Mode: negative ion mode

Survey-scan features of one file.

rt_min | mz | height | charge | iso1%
4.52 | 385.149 | 9.4e1 | - | -
4.52 | 543.053 | 8.9e1 | - | -
4.52 | 955.142 | 8.5e1 | - | -
4.52 | 448.066 | 8.7e2 | - | -
4.52 | 1008.047 | 8.4e1 | - | -
4.53 | 464.072 | 2.3e2 | - | -
4.54 | 739.198 | 7.7e1 | 1 | 39
4.55 | 739.210 | 7.7e1 | - | -
4.57 | 431.189 | 7.3e2 | 1 | 25
4.57 | 530.106 | 3.1e2 | 1 | 28
4.57 | 824.287 | 8.5e1 | - | -
4.59 | 753.221 | 6.5e1 | - | -
4.60 | 677.073 | 1.5e2 | - | -
4.61 | 577.147 | 3.1e3 | - | -
4.61 | 578.158 | 1.0e3 | 1 | 25
4.61 | 1155.323 | 5.6e1 | - | -
4.62 | 676.072 | 2.1e2 | - | -
4.63 | 678.081 | 4.7e1 | - | -
4.66 | 565.185 | 9.8e1 | - | -
4.66 | 385.115 | 8.7e1 | - | -
4.66 | 427.201 | 4.6e1 | - | -
4.68 | 329.141 | 1.5e2 | - | -
4.68 | 607.166 | 5.8e1 | - | -
4.68 | 620.118 | 5.8e1 | - | -
4.69 | 521.198 | 1.8e2 | - | -
4.69 | 522.209 | 6.0e1 | - | -
4.71 | 781.291 | 2.0e2 | - | -
4.74 | 454.020 | 1.2e2 | - | -
4.78 | 533.164 | 1.1e2 | - | -
4.79 | 717.277 | 6.1e1 | - | -
4.79 | 353.103 | 5.3e1 | - | -
4.79 | 595.199 | 5.1e1 | - | -
4.79 | 341.114 | 2.3e2 | - | -
4.80 | 387.165 | 6.4e1 | - | -
4.80 | 193.053 | 6.0e1 | - | -
4.82 | 389.122 | 1.8e2 | - | -
4.87 | 193.048 | 6.8e1 | - | -
4.87 | 565.193 | 6.7e1 | - | -
4.88 | 505.130 | 1.4e2 | - | -
4.88 | 510.195 | 6.5e1 | - | -
4.88 | 390.124 | 4.9e1 | - | -
4.89 | 309.101 | 1.3e2 | - | -
4.89 | 505.138 | 1.2e2 | - | -
4.89 | 740.060 | 5.9e1 | - | -
4.89 | 1467.158 | 4.6e1 | 1 | 54
4.90 | 732.056 | 2.8e3 | 1 | 56
4.90 | 339.068 | 2.5e3 | 1 | 18
4.90 | 703.106 | 5.5e2 | 1 | 34
4.90 | 179.068 | 5.0e2 | 1 | 12
4.90 | 340.077 | 4.2e2 | - | -
4.90 | 701.129 | 2.8e2 | - | -
4.90 | 737.067 | 1.3e2 | - | -
4.90 | 147.045 | 9.4e1 | - | -
4.90 | 163.039 | 8.8e1 | - | -
4.90 | 1076.144 | 6.9e1 | - | -
4.90 | 764.061 | 5.0e1 | - | -
4.90 | 1058.178 | 4.7e1 | - | -
4.90 | 679.144 | 1.7e3 | 1 | 29
4.90 | 224.062 | 9.6e2 | - | -
4.90 | 164.041 | 9.5e2 | - | -
4.90 | 438.994 | 7.4e2 | 1 | 29
4.90 | 115.002 | 4.9e2 | - | -
4.90 | 223.512 | 2.4e2 | - | -
4.90 | 1073.147 | 2.4e2 | 1 | 57
4.90 | 711.139 | 2.0e2 | - | -
4.90 | 149.024 | 1.8e2 | - | -
4.90 | 649.174 | 1.6e2 | 1 | 39
4.90 | 1017.216 | 1.5e2 | 1 | 42
4.90 | 239.060 | 8.5e1 | - | -
4.90 | 437.001 | 7.2e1 | - | -
4.90 | 741.068 | 6.6e1 | - | -
4.90 | 238.052 | 5.4e1 | - | -
4.90 | 764.048 | 5.2e1 | - | -
4.91 | 677.127 | 4.9e3 | 1 | 34
4.91 | 427.100 | 8.1e2 | 1 | 29
4.91 | 730.049 | 6.6e2 | 1 | 72
4.91 | 208.033 | 5.5e2 | - | -
4.91 | 517.133 | 3.8e2 | 1 | 25
4.91 | 222.053 | 3.5e2 | - | -
4.91 | 401.124 | 2.8e2 | 1 | 29
4.91 | 561.120 | 2.3e2 | - | -
4.91 | 149.023 | 2.1e2 | - | -
4.91 | 445.112 | 2.0e2 | - | -
4.91 | 1070.131 | 1.7e2 | 1 | 95
4.91 | 1071.128 | 1.7e2 | - | -
4.91 | 728.067 | 1.4e2 | 1 | 50
4.91 | 665.130 | 1.3e2 | 1 | 32
4.91 | 717.088 | 1.2e2 | - | -
4.91 | 695.145 | 1.1e2 | - | -
4.91 | 209.042 | 1.1e2 | - | -
4.91 | 178.062 | 1.0e2 | - | -
4.91 | 166.062 | 9.4e1 | - | -
4.91 | 116.928 | 8.8e1 | - | -
4.91 | 1041.174 | 7.0e1 | 1 | 81
4.91 | 1466.131 | 6.2e1 | - | -
4.91 | 207.027 | 5.7e1 | - | -
4.91 | 446.123 | 5.5e1 | - | -
4.92 | 702.114 | 1.4e2 | - | -
4.92 | 768.048 | 5.0e1 | 1 | 42
4.93 | 562.131 | 7.9e1 | 1 | 54
4.94 | 483.994 | 2.4e2 | 1 | 26
4.94 | 467.168 | 1.1e2 | - | -
4.94 | 351.159 | 1.1e2 | - | -
4.94 | 395.000 | 5.1e1 | - | -
4.98 | 223.047 | 1.7e3 | - | -
4.98 | 526.003 | 1.1e2 | - | -
4.98 | 1125.057 | 6.6e1 | 1 | 111
4.99 | 133.011 | 1.2e3 | 1 | 6
4.99 | 420.990 | 1.3e2 | - | -
4.99 | 421.993 | 1.1e2 | - | -
4.99 | 134.020 | 7.6e1 | - | -
5.00 | 463.937 | 4.9e1 | - | -
5.01 | 665.137 | 5.9e1 | - | -
5.01 | 187.940 | 5.5e1 | - | -
5.02 | 494.076 | 5.7e2 | 1 | 21
5.07 | 357.135 | 1.5e2 | - | -
5.09 | 389.123 | 8.5e1 | 1 | 22
5.12 | 416.102 | 5.6e2 | 1 | 24
5.12 | 656.095 | 4.6e1 | - | -
5.14 | 469.202 | 1.6e2 | 1 | 27
5.19 | 439.162 | 6.7e1 | 1 | 33
5.19 | 353.106 | 5.0e1 | - | -
5.23 | 223.063 | 7.0e1 | - | -
5.24 | 121.027 | 4.8e1 | - | -
5.27 | 501.157 | 2.1e2 | 1 | 26
5.27 | 500.155 | 1.7e2 | - | -
5.27 | 416.101 | 1.0e2 | - | -
5.29 | 462.085 | 2.0e3 | 1 | 22
5.29 | 478.084 | 8.2e2 | 1 | 20
5.29 | 479.088 | 1.6e2 | - | -
5.29 | 385.150 | 5.0e1 | - | -
5.32 | 223.062 | 8.1e1 | - | -
5.33 | 419.134 | 1.2e2 | 1 | 27
5.33 | 781.293 | 6.3e1 | 1 | 50
5.34 | 439.159 | 9.5e1 | - | -
5.34 | 797.280 | 4.9e1 | - | -
5.34 | 759.241 | 4.6e1 | - | -
5.34 | 235.098 | 9.3e1 | - | -
5.35 | 837.315 | 9.0e1 | 1 | 55
5.36 | 821.317 | 1.1e2 | - | -
5.41 | 385.143 | 5.1e1 | - | -
5.42 | 500.155 | 2.0e2 | 1 | 34
5.43 | 591.167 | 6.6e2 | 1 | 29
5.43 | 500.150 | 1.9e2 | 1 | 37
5.43 | 736.091 | 5.2e1 | - | -
5.66 | 225.109 | 5.6e1 | - | -
5.70 | 543.173 | 8.7e1 | - | -
5.72 | 663.263 | 5.3e1 | 1 | 50
5.75 | 591.167 | 6.4e2 | 1 | 35
5.75 | 736.090 | 6.8e1 | 1 | 35
5.77 | 807.308 | 1.6e2 | 1 | 49
5.92 | 521.329 | 5.8e1 | - | -
5.93 | 430.118 | 5.4e1 | - | -
5.94 | 519.313 | 5.9e1 | - | -
5.94 | 430.125 | 5.0e1 | - | -
5.98 | 633.259 | 8.0e1 | 1 | 43
6.00 | 476.099 | 2.3e3 | 1 | 24
6.00 | 575.024 | 8.9e1 | - | -
6.00 | 492.098 | 9.0e2 | 1 | 22
6.01 | 353.102 | 1.2e2 | - | -
6.05 | 371.112 | 5.6e1 | - | -
6.05 | 591.170 | 9.9e1 | - | -
6.05 | 430.120 | 5.5e1 | - | -
6.15 | 519.320 | 6.3e1 | - | -
6.18 | 591.161 | 6.4e1 | - | -
6.20 | 821.331 | 5.4e1 | 1 | 45
6.35 | 640.109 | 5.6e1 | - | -
6.36 | 179.108 | 5.1e1 | 1 | 16
6.37 | 438.021 | 5.0e1 | - | -
7.90 | 115.920 | 4.9e1 | - | -
7.98 | 562.090 | 4.9e1 | - | -
8.57 | 115.920 | 4.6e1 | - | -
8.93 | 115.921 | 5.9e1 | - | -
8.95 | 530.085 | 4.5e2 | 1 | 33
8.95 | 510.027 | 5.6e1 | - | -
8.96 | 512.030 | 4.7e1 | - | -
9.25 | 531.082 | 5.4e1 | - | -
9.37 | 531.089 | 5.0e1 | - | -
9.66 | 115.920 | 6.8e1 | - | -
11.49 | 265.151 | 5.9e1 | - | -
12.63 | 100.932 | 4.8e1 | - | -
12.63 | 311.164 | 4.7e1 | - | -
12.96 | 485.281 | 4.9e1 | - | -
12.97 | 311.169 | 4.8e1 | - | -
13.53 | 485.282 | 6.4e1 | - | -
13.60 | 100.932 | 5.8e1 | - | -
13.61 | 485.281 | 5.6e1 | - | -
13.74 | 134.897 | 4.6e1 | - | -
13.80 | 485.285 | 4.8e1 | - | -
13.97 | 134.893 | 5.1e1 | - | -
14.19 | 134.893 | 5.6e1 | - | -
14.38 | 325.182 | 4.8e1 | - | -
14.57 | 134.893 | 6.6e1 | - | -
14.64 | 405.267 | 5.4e1 | - | -
14.75 | 199.850 | 5.1e1 | - | -
14.87 | 405.268 | 8.2e1 | - | -
15.14 | 405.269 | 8.5e1 | - | -
15.15 | 216.853 | 5.2e1 | - | -
15.16 | 200.857 | 7.8e1 | - | -
15.18 | 405.264 | 8.5e1 | - | -
15.19 | 395.259 | 4.9e1 | - | -
15.28 | 405.268 | 1.0e2 | - | -
15.32 | 116.923 | 4.1e2 | - | -
15.32 | 216.853 | 6.0e1 | - | -
15.32 | 114.934 | 4.6e1 | - | -
15.34 | 144.923 | 6.5e1 | - | -
15.37 | 199.850 | 1.0e2 | - | -
15.48 | 125.928 | 5.3e1 | - | -
15.52 | 113.926 | 5.3e1 | - | -
15.55 | 125.930 | 5.0e1 | - | -
15.58 | 144.924 | 5.6e1 | - | -
15.62 | 117.928 | 7.8e1 | - | -
15.64 | 405.268 | 9.6e1 | 1 | 25
15.64 | 216.849 | 4.8e1 | - | -
15.78 | 101.931 | 6.9e1 | - | -
15.79 | 216.851 | 4.8e1 | - | -
15.81 | 355.159 | 6.0e1 | - | -
15.84 | 355.155 | 6.4e1 | - | -
15.86 | 117.926 | 9.9e1 | - | -
15.86 | 199.851 | 1.2e2 | - | -
15.95 | 467.316 | 1.1e2 | - | -
16.01 | 405.267 | 1.0e2 | - | -
16.04 | 199.853 | 1.0e2 | - | -
16.08 | 134.895 | 9.6e1 | - | -
16.09 | 112.986 | 6.7e1 | - | -
16.13 | 199.851 | 1.1e2 | - | -
16.13 | 200.857 | 1.6e2 | - | -
16.17 | 113.928 | 4.8e1 | - | -
16.19 | 481.336 | 4.8e1 | - | -
16.27 | 683.505 | 2.5e2 | 1 | 50
16.29 | 573.431 | 9.4e1 | - | -
16.32 | 741.420 | 4.9e1 | - | -
16.34 | 199.850 | 9.9e1 | - | -
16.37 | 572.430 | 2.8e2 | 1 | 42
16.37 | 199.853 | 1.0e2 | - | -
16.39 | 405.267 | 9.6e1 | - | -
16.45 | 423.331 | 4.7e1 | - | -
16.46 | 495.308 | 1.6e2 | - | -
16.50 | 113.926 | 5.2e1 | - | -
16.54 | 523.341 | 5.8e1 | - | -
16.58 | 451.317 | 8.9e2 | 1 | 35
16.74 | 405.270 | 7.8e1 | - | -
16.90 | 437.340 | 3.3e2 | 1 | 32
16.94 | 101.931 | 5.6e1 | - | -
17.03 | 495.343 | 8.4e1 | - | -
17.05 | 234.819 | 6.0e1 | - | -
17.06 | 466.338 | 5.2e2 | 1 | 24
17.06 | 144.920 | 5.5e1 | - | -
17.08 | 100.931 | 2.7e2 | - | -
17.08 | 479.317 | 2.1e2 | 1 | 44
17.08 | 405.267 | 1.1e2 | - | -
17.08 | 199.850 | 1.0e2 | - | -
17.09 | 117.924 | 7.2e1 | - | -
17.09 | 699.500 | 6.4e1 | 1 | 41
17.12 | 200.856 | 1.4e2 | - | -
17.15 | 481.332 | 2.9e2 | 1 | 41
17.18 | 101.933 | 5.3e1 | - | -
17.19 | 451.355 | 4.2e2 | - | -
17.20 | 405.264 | 1.1e2 | - | -
17.21 | 115.915 | 4.6e2 | - | -
17.21 | 144.923 | 6.0e1 | - | -
17.24 | 669.521 | 2.6e2 | 1 | 37
17.27 | 134.893 | 2.3e2 | 1 | 16
17.28 | 112.985 | 1.4e2 | - | -
17.28 | 691.527 | 4.7e1 | - | -
17.34 | 199.852 | 9.1e1 | - | -
17.37 | 697.513 | 1.0e2 | 1 | 56
17.44 | 467.319 | 5.7e1 | - | -
17.46 | 451.339 | 5.2e1 | - | -
17.47 | 200.858 | 9.7e1 | - | -
17.50 | 763.565 | 4.9e1 | - | -
17.50 | 144.925 | 5.8e1 | - | -
17.53 | 136.892 | 1.0e2 | - | -
17.53 | 465.354 | 1.0e2 | - | -
17.54 | 234.818 | 5.3e1 | 1 | 19
17.56 | 405.272 | 1.1e2 | - | -
17.56 | 101.932 | 5.0e1 | - | -
17.57 | 669.490 | 1.5e2 | - | -
17.60 | 123.904 | 6.7e1 | - | -
17.60 | 223.801 | 5.7e1 | - | -
17.61 | 114.936 | 8.8e1 | - | -
17.61 | 144.923 | 6.5e1 | - | -
17.61 | 485.287 | 4.7e1 | 1 | 26
17.62 | 125.901 | 5.8e1 | - | -
17.63 | 405.267 | 1.5e2 | 1 | 33
17.65 | 132.869 | 6.0e1 | - | -
17.67 | 199.851 | 4.9e1 | - | -
17.69 | 719.465 | 6.7e1 | - | -
17.70 | 697.482 | 3.8e2 | 1 | 46
17.78 | 199.851 | 6.0e1 | - | -
17.79 | 123.903 | 4.8e1 | - | -
17.82 | 192.890 | 6.7e2 | - | -
17.82 | 102.911 | 4.3e2 | - | -
17.82 | 538.686 | 2.4e2 | - | -
17.82 | 157.931 | 9.8e1 | - | -
17.83 | 180.862 | 5.8e2 | - | -
17.83 | 178.864 | 4.5e2 | - | -
17.83 | 182.860 | 3.9e2 | - | -
17.83 | 136.871 | 3.9e2 | - | -
17.83 | 138.870 | 2.8e2 | - | -
17.83 | 324.765 | 1.4e2 | - | -
17.83 | 699.617 | 1.1e2 | - | -
17.83 | 145.930 | 1.0e2 | - | -
17.83 | 174.829 | 2.7e2 | - | -
17.83 | 461.785 | 9.0e1 | - | -
17.84 | 172.832 | 2.1e2 | - | -
17.84 | 102.948 | 1.2e2 | - | -
17.84 | 146.938 | 1.1e2 | - | -
17.84 | 263.865 | 8.5e1 | - | -
17.84 | 207.832 | 5.4e1 | - | -
17.85 | 115.920 | 5.7e1 | - | -
17.86 | 127.870 | 1.3e2 | - | -
17.86 | 116.927 | 1.3e2 | - | -
17.86 | 206.829 | 5.4e1 | - | -
17.87 | 271.735 | 7.7e1 | - | -
17.87 | 314.733 | 5.9e1 | - | -
17.87 | 312.739 | 5.2e1 | - | -
17.88 | 201.802 | 2.7e2 | - | -
17.88 | 158.846 | 1.3e2 | - | -
17.88 | 166.836 | 6.8e1 | - | -
17.89 | 199.802 | 6.0e2 | - | -
17.89 | 269.737 | 1.0e2 | - | -
17.89 | 176.834 | 9.3e1 | - | -
17.89 | 141.868 | 8.9e1 | - | -
17.89 | 178.834 | 7.4e1 | - | -
17.89 | 163.843 | 5.0e1 | - | -
17.90 | 125.873 | 1.8e2 | - | -
17.90 | 287.797 | 6.3e1 | - | -
17.91 | 126.881 | 1.1e2 | - | -
17.91 | 128.879 | 6.9e1 | - | -
17.92 | 170.871 | 4.8e1 | - | -
17.93 | 297.825 | 6.5e1 | - | -
17.93 | 252.832 | 4.7e1 | - | -
17.94 | 136.910 | 6.9e1 | - | -
17.94 | 253.838 | 5.7e1 | - | -
17.94 | 180.900 | 8.8e1 | - | -
17.94 | 560.678 | 5.4e1 | - | -
17.96 | 469.775 | 6.8e1 | - | -
17.96 | 716.633 | 4.7e1 | - | -
17.97 | 173.870 | 8.7e1 | - | -
17.98 | 307.856 | 1.3e2 | - | -
17.98 | 654.653 | 4.6e1 | - | -
17.99 | 352.850 | 6.8e1 | - | -
17.99 | 146.938 | 1.2e2 | 1 | 9
17.99 | 262.860 | 1.0e2 | - | -
17.99 | 145.930 | 5.2e1 | - | -
18.00 | 174.878 | 5.8e1 | - | -
18.00 | 525.709 | 5.4e1 | - | -
18.01 | 217.861 | 9.1e1 | - | -
18.01 | 218.868 | 7.4e1 | - | -
18.01 | 469.783 | 6.3e1 | - | -
18.02 | 102.948 | 1.7e2 | - | -
18.03 | 263.866 | 1.2e2 | - | -
18.04 | 190.928 | 1.5e2 | - | -
18.04 | 570.708 | 8.6e1 | - | -
18.09 | 218.870 | 6.1e1 | - | -
18.16 | 173.870 | 7.0e1 | - | -
18.20 | 137.008 | 5.1e1 | - | -
